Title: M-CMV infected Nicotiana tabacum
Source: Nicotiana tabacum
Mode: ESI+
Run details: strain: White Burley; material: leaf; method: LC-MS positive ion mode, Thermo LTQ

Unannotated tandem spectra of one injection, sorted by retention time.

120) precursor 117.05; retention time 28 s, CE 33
#,M/Z,rel_int
1,117.21,100
2,83.84,84
3,99.00,42
4,60.91,40
5,84.79,21
6,98.00,17
7,87.85,17
8,99.99,16
9,73.91,10
10,71.86,9
11,88.99,8
12,69.84,7
13,74.89,6
14,87.07,4
15,68.93,3
16,55.80,3
17,72.85,3

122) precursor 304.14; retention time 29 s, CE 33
#,M/Z,rel_int
1,287.00,100
2,199.19,17
3,286.22,9

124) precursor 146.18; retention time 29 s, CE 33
#,M/Z,rel_int
1,129.08,100
2,71.94,45
3,74.93,25
4,111.88,13
5,126.99,7
6,146.00,6
7,128.07,3

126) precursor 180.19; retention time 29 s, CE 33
#,M/Z,rel_int
1,134.03,100
2,162.97,92
3,133.07,77
4,135.08,22
5,162.00,15
6,132.13,10
7,160.94,9
8,150.97,3

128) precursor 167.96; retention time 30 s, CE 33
#,M/Z,rel_int
1,149.95,100
2,150.97,56
3,148.97,53
4,120.96,51
5,122.01,26
6,140.10,18
7,138.87,14
8,123.01,7
9,134.97,6
10,129.92,4
11,131.01,4

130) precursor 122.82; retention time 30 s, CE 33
#,M/Z,rel_int
1,104.76,100
2,122.94,30
3,104.14,5

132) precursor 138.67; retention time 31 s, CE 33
#,M/Z,rel_int
1,120.86,100
2,68.81,16
3,119.71,15
4,92.94,13
5,110.97,8
6,95.09,6
7,109.93,4
8,97.00,4
9,129.52,3
10,83.01,3

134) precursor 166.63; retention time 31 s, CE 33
#,M/Z,rel_int
1,148.76,100
2,134.89,22
3,121.09,17
4,122.87,8
5,138.96,8
6,137.85,4
7,120.28,4

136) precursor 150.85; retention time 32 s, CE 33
#,M/Z,rel_int
1,132.95,100
2,150.72,9

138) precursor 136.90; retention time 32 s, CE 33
#,M/Z,rel_int
1,137.02,100
2,93.00,56
3,117.67,49
4,118.99,32
5,109.07,16
6,94.94,12
7,88.79,9
8,107.91,9
9,89.87,8
10,103.97,5
11,90.90,5
12,80.92,5
13,110.12,5
14,101.01,3
15,107.07,2
16,122.01,2
17,105.06,2

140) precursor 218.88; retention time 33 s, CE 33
#,M/Z,rel_int
1,200.86,100
2,218.80,44

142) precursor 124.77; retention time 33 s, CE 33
#,M/Z,rel_int
1,106.85,100
2,125.00,42
3,97.10,13
4,92.84,6
5,105.86,3
6,82.86,3
